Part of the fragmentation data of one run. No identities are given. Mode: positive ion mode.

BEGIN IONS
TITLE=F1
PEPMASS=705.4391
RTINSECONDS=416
133.0881 32
365.1418 999
366.1451 182
705.4312 414
END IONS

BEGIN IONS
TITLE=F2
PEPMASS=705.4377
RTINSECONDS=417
89.0619 33
121.0676 21
133.0893 69
144.0801 24
166.0938 21
177.1177 36
247.2099 45
291.2381 35
337.2104 22
365.1435 619
366.1458 121
451.2393 23
702.4272 53
702.9297 41
703.4327 22
705.4344 999
END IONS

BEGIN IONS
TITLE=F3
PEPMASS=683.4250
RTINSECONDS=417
89.0616 30
121.0677 17
124.0826 12
133.0889 70
144.0800 20
165.0934 12
166.0928 21
177.1158 33
247.2111 42
291.2370 40
337.1123 16
338.1159 20
341.2733 22
365.1432 67
366.1470 55
407.2129 22
451.2375 24
495.2669 15
680.4110 60
680.9147 48
681.4137 27
683.4209 999
END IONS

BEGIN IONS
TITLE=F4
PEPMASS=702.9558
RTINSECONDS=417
89.0624 218
102.0702 97
121.0663 102
124.0827 98
133.0893 455
144.0802 171
147.0849 82
155.1016 63
165.0945 106
166.0945 96
177.1166 264
188.1054 68
210.1235 63
221.1445 79
247.2104 299
291.2384 232
337.2097 90
365.1438 999
366.1467 83
407.2121 105
451.2388 120
495.2650 101
END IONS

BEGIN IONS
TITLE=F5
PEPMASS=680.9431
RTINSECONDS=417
89.0618 93
121.0678 80
133.0888 204
144.0796 80
147.0833 47
155.1021 37
165.0958 35
166.0941 79
177.1171 132
188.1077 39
247.2098 168
291.2385 133
337.1116 388
338.1159 64
341.2751 45
365.1439 999
366.1482 197
407.2118 63
451.2378 59
495.2634 49
677.4567 83
678.4593 59
END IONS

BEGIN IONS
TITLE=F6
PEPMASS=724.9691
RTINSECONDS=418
89.0619 376
121.0678 211
131.0728 132
133.0887 999
144.0795 327
147.0827 199
165.0943 255
166.0937 295
177.1168 473
188.1071 201
221.1423 177
247.2111 638
291.2381 534
363.1841 136
365.1453 410
407.2141 201
423.2066 626
424.2127 141
451.2385 329
495.2632 174
721.4838 363
722.4857 321
END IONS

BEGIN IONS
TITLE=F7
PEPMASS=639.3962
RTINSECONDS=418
89.0622 30
121.0675 18
124.0838 12
133.0888 58
144.0806 26
147.0833 16
165.0934 15
166.0944 15
177.1154 31
221.1425 13
247.2107 44
248.2105 10
291.2375 24
363.1832 10
365.1443 12
407.2131 18
451.2379 17
495.2650 13
636.3836 69
636.8846 53
637.3810 32
639.3935 999
END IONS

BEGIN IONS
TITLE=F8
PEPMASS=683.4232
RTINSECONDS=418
89.0623 22
121.0680 21
133.0887 67
144.0801 28
165.0958 13
166.0942 21
177.1167 37
188.1066 11
247.2110 46
291.2381 31
337.1122 20
338.1153 19
341.2737 21
365.1434 47
366.1465 49
407.2133 17
451.2414 21
495.2647 12
680.4094 49
680.9142 49
681.4213 24
683.4205 999
END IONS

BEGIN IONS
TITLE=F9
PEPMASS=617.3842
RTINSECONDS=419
89.0618 25
121.0669 22
133.0886 45
144.0805 17
147.0844 14
166.0959 14
177.1154 21
247.2108 32
291.2379 19
319.2311 23
393.9777 16
407.2102 14
451.2363 16
455.9986 14
476.0050 15
477.9993 28
540.0157 83
558.0278 28
614.3725 84
614.8727 43
615.3748 26
617.3802 999
END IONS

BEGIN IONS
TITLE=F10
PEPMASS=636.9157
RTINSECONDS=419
89.0617 445
121.0681 351
133.0883 669
144.0804 258
147.0841 161
166.0947 266
177.1150 424
188.1080 149
247.2106 501
291.2391 329
337.1114 999
337.2121 316
338.1146 409
353.2098 133
355.2232 130
365.1428 213
371.2151 136
407.2128 213
451.2381 212
495.2679 174
633.4283 548
634.4338 373
END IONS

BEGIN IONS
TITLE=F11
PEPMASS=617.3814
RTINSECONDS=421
89.0616 28
121.0665 28
133.0878 54
177.1162 33
247.2099 36
319.2298 870
320.2339 180
321.2401 31
455.9941 29
476.0014 34
477.9966 50
540.0134 154
558.0256 51
614.3691 89
614.8698 63
615.3724 34
617.3790 999
END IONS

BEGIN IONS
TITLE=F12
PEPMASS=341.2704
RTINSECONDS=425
83.0872 13
105.0354 320
163.0783 300
164.0756 14
339.2274 18
341.2696 999
END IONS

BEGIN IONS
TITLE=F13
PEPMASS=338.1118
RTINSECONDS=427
107.0861 454
251.0860 554
338.1124 999
END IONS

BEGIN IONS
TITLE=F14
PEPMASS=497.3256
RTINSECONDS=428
89.0619 21
133.0883 67
144.0761 16
177.1140 13
241.2189 50
277.1041 22
319.1394 9
333.2034 10
353.2008 12
371.2093 10
375.2064 9
419.2368 9
472.3092 10
494.3167 132
494.5730 10
494.8167 113
495.3175 66
495.5735 12
495.8173 10
497.3244 999
END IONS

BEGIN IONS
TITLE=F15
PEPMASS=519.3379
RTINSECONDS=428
516.3295 75
516.8270 55
517.3759 999
519.3378 788
END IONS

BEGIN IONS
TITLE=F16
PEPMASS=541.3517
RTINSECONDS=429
87.0472 10
89.0601 27
124.0811 8
133.0862 38
144.0780 11
166.0922 10
177.1166 30
209.1211 8
221.1429 10
227.1282 9
241.2186 43
242.2206 8
331.1756 9
353.2049 13
371.2218 12
375.1942 8
538.3425 60
538.8434 62
539.3516 48
539.6535 16
539.8469 8
541.3510 999
END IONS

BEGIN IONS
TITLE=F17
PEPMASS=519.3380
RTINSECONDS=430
89.0607 17
133.0872 44
177.1152 20
516.3282 106
516.8296 70
517.3763 561
519.3378 999
END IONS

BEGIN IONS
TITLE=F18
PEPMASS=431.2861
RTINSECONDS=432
251.0828 39
406.7632 37
428.2750 258
428.7755 170
429.3235 999
431.2852 260
END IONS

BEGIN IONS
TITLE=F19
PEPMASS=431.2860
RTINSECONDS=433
89.0618 40
133.0876 33
251.0830 38
406.2643 38
428.2758 276
428.7791 257
429.3235 999
431.2860 253
END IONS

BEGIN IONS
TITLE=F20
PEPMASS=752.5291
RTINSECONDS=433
749.5101 33
750.5139 16
752.5283 999
END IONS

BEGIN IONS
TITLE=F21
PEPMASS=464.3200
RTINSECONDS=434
71.0885 172
89.0623 429
90.0647 91
121.1029 125
133.0886 999
144.0782 127
159.1174 90
177.1153 364
251.0826 145
277.0979 100
283.1762 222
331.1815 93
337.1733 92
375.1990 124
377.2035 111
419.2324 165
433.2065 112
435.1622 107
439.2729 108
451.2048 99
461.2942 129
462.2944 151
END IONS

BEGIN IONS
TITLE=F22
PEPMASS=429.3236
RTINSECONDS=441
89.0614 15
102.0696 8
124.0835 6
133.0891 24
135.1225 5
163.0289 5
177.1152 7
205.0925 6
207.0580 11
218.1053 6
233.0730 9
240.1146 5
251.0854 14
274.1798 6
277.1003 17
321.1278 7
365.1648 6
393.3626 5
406.2633 15
429.3237 999
END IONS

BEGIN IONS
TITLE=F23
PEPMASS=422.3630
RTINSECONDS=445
85.1033 121
89.0609 342
133.0874 319
134.9850 84
151.0987 53
152.9963 376
162.9809 305
177.1183 52
180.9922 999
181.9955 51
199.0032 111
237.0578 85
239.1511 82
252.1714 31
274.1852 169
END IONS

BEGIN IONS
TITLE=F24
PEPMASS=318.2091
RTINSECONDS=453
105.0350 93
106.0377 67
119.0054 45
148.0595 65
149.0620 191
150.0628 132
161.0673 118
163.0317 118
181.0414 98
183.0784 150
205.0927 129
207.0555 282
225.0637 53
227.1059 146
233.0722 173
251.0831 364
252.0807 45
274.1871 43
277.1011 152
296.1915 61
296.6953 48
318.2100 999
END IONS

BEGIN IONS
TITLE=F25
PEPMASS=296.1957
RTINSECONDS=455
100.9931 92
119.0842 54
121.0999 66
139.0542 166
145.0182 63
148.0581 105
161.0671 292
163.0278 317
181.0406 238
183.0806 350
189.0452 92
205.0920 247
207.0563 502
225.0689 132
233.0708 270
251.0840 535
252.0847 101
252.1649 75
274.1868 61
277.0967 432
296.1961 999
END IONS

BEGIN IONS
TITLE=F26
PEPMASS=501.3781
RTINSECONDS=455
89.0615 5
274.1837 5
433.1994 5
443.3383 25
459.3104 11
485.3469 11
498.3254 9
499.3628 25
501.3793 999
END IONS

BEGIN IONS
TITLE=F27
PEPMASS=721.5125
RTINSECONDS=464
355.2833 6
407.1840 8
718.4768 6
719.4304 17
719.5010 16
721.5125 999
END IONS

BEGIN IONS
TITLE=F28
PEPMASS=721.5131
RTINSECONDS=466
337.1039 8
355.2773 6
407.1971 6
718.4900 6
719.4437 19
721.5120 999
END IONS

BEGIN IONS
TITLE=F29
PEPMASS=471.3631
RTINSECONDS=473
135.1205 24
383.3340 54
426.3406 26
453.3428 143
454.3482 46
455.3516 30
469.3415 38
471.3687 999
END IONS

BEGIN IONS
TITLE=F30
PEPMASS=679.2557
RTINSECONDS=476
337.1075 540
338.1108 95
365.1393 999
366.1430 230
677.4844 611
END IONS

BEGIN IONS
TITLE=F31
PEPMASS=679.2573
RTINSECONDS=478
337.1071 352
338.1111 75
365.1388 715
366.1446 125
677.4841 999
END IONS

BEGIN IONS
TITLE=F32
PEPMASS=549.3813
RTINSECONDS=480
171.0625 9
337.1071 46
545.4000 13
546.4103 188
547.3650 104
547.4104 61
549.3804 999
END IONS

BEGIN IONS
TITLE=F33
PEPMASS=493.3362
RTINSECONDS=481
211.0994 26
439.1989 76
440.2001 30
449.3047 29
450.3076 31
491.3038 84
491.3360 106
493.3333 999
END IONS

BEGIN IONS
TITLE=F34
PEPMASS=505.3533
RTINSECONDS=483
337.1684 21
377.2068 20
501.3715 15
502.3294 25
502.3827 355
503.2803 25
503.3521 54
503.3875 117
505.3549 999
END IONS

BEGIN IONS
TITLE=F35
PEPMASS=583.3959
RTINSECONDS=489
117.0961 33
133.0874 32
149.0619 37
177.1110 38
189.1145 31
227.1318 39
483.3712 129
558.0210 45
580.3600 32
581.3991 36
583.3978 999
END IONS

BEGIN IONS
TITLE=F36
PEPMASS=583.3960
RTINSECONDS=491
180.9919 42
227.1292 83
244.9904 34
262.9956 94
264.0022 66
267.1621 47
313.2772 65
483.3687 103
558.0154 40
580.3771 41
583.3944 999
END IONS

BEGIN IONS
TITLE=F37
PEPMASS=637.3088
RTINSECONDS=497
147.1176 74
295.1091 33
325.2021 82
337.0256 288
337.1089 66
338.0304 38
393.0903 375
394.0900 56
469.1223 62
525.1823 315
526.1826 77
581.2462 999
582.2496 350
583.2531 71
635.4247 44
637.3096 358
END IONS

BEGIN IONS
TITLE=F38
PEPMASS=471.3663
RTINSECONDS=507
121.1013 49
133.1016 62
251.0508 95
363.1731 78
469.3493 68
471.3685 999
END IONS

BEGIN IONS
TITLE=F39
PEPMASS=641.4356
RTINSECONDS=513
305.1607 47
325.2013 147
326.2095 21
337.1058 142
638.4175 38
639.4102 29
641.4380 999
END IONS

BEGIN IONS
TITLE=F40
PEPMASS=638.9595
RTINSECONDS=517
175.1384 201
233.1784 155
325.1991 999
326.2053 157
337.1068 975
338.1147 213
635.4733 243
636.4396 205
637.4020 205
637.4420 298
END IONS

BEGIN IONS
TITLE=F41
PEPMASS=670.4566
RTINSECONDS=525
117.0921 24
325.2055 22
365.1427 45
667.3868 61
667.4662 26
667.5104 79
668.4075 76
668.5123 26
670.4584 999
END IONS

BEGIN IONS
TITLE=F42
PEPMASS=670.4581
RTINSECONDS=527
117.0912 14
325.2062 16
365.1351 41
366.1414 15
563.3681 13
667.0869 13
667.4072 33
667.4565 24
667.5145 31
668.4041 30
668.4966 14
670.4574 999
END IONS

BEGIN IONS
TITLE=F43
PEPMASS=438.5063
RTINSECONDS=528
163.1158 38
423.3272 66
438.5053 999
END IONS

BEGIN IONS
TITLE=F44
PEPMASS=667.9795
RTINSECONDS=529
325.2103 465
326.2061 411
337.1072 475
365.1378 935
665.4750 999
666.4613 480
END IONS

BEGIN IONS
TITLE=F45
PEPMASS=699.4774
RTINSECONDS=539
115.0741 9
117.0927 11
349.1818 11
447.2903 15
505.3438 14
563.3753 11
697.4710 10
699.4787 999
END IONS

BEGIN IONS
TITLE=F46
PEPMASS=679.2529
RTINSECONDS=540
108.0866 35
117.0919 45
337.1062 412
338.1099 75
365.1379 999
366.1401 199
367.1444 37
END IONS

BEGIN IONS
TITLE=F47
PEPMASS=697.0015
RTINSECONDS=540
117.0940 722
337.1065 999
365.1373 468
447.2892 446
505.3393 508
563.3771 366
693.4593 923
694.4664 584
END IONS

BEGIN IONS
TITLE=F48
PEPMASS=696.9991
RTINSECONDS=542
337.1047 545
349.1852 602
384.3274 522
389.2523 545
401.3483 381
563.3808 297
693.4551 999
694.4673 576
695.4703 545
END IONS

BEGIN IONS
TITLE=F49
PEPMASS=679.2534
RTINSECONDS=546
337.1058 491
338.1103 85
365.1375 999
366.1401 192
381.3850 91
645.6279 131
646.6367 34
677.4454 30
END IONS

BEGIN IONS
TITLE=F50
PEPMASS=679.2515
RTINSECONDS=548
337.1062 449
338.1087 92
365.1379 999
366.1394 198
381.3843 86
645.6300 95
END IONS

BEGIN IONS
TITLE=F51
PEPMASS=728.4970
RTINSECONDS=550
313.2023 13
331.2101 12
337.1065 17
563.3731 17
621.4243 12
724.9691 16
725.4953 169
725.8286 190
726.0838 17
726.1646 178
726.5026 99
726.8215 20
728.4998 999
END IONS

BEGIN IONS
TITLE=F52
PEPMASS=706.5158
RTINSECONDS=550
87.0435 58
99.0814 51
108.0863 168
115.0769 168
117.0918 204
137.1066 106
157.1036 39
157.1253 72
175.1333 107
233.1763 74
365.1374 999
366.1407 151
367.1488 39
385.3325 35
703.5241 41
704.5233 49
END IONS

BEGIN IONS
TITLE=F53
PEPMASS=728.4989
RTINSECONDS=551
117.0916 12
186.1262 10
234.1807 8
337.1021 10
389.2532 18
447.2957 11
505.3374 11
621.4297 10
679.4574 13
725.4969 125
725.6600 9
725.8313 194
726.1649 114
726.4921 37
726.8282 23
728.4985 999
END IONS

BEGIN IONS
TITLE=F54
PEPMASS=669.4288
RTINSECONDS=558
313.7098 37
325.2074 101
365.1357 91
646.4271 101
646.9308 37
667.4032 202
667.5133 39
669.4318 999
END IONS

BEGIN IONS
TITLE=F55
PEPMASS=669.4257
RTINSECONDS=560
325.2022 97
365.1358 149
366.1361 51
646.4271 98
667.4161 158
667.5037 57
669.4312 999
END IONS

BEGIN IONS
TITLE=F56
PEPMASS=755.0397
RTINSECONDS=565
115.0774 475
313.2016 580
337.1071 758
389.2568 999
447.2948 814
563.3899 888
621.4166 721
751.5010 555
END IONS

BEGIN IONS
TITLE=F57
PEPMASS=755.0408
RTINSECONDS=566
117.0926 673
157.1029 679
186.1181 718
445.2437 594
505.3402 692
563.3776 999
679.4634 496
END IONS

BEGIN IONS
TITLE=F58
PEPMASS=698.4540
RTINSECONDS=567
337.1080 47
384.3287 60
646.4261 38
675.4525 79
675.9384 34
698.4523 999
END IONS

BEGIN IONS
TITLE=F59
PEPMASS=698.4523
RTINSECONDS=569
87.0440 39
384.2783 39
384.3179 47
675.9448 54
698.4547 999
END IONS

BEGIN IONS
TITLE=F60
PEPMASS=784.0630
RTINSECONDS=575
117.0925 623
175.1323 909
233.1748 488
337.1045 999
365.1398 494
445.2479 483
447.2969 645
503.3162 471
505.3440 881
563.3827 494
621.4214 600
726.1541 494
737.4939 471
END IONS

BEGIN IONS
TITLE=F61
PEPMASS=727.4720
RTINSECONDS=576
117.0910 78
175.1337 122
621.4276 54
679.4551 42
704.4867 96
725.3941 42
725.4949 335
725.8280 475
727.4713 999
END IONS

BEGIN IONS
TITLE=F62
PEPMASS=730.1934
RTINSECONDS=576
108.0852 64
117.0893 89
137.1030 65
157.1254 83
175.1356 71
215.1478 35
233.1722 34
447.2947 49
704.4759 85
704.9692 39
726.4939 86
727.4728 999
727.9724 857
728.4722 352
END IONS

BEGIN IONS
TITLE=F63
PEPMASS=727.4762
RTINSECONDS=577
108.0865 102
115.0754 76
117.0936 76
175.1360 87
186.1225 51
233.1792 58
389.2519 41
563.3737 92
679.4650 41
704.4682 78
704.9699 69
725.4927 292
725.8307 344
727.4716 999
END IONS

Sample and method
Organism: Homo sapiens
Instrument: maXis
Preparation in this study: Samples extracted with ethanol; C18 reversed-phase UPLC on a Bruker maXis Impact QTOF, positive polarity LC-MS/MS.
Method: C18 RP-UPLC maXis Impact positive mode
Clinical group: healthy late preterm infant
Material: skin swab
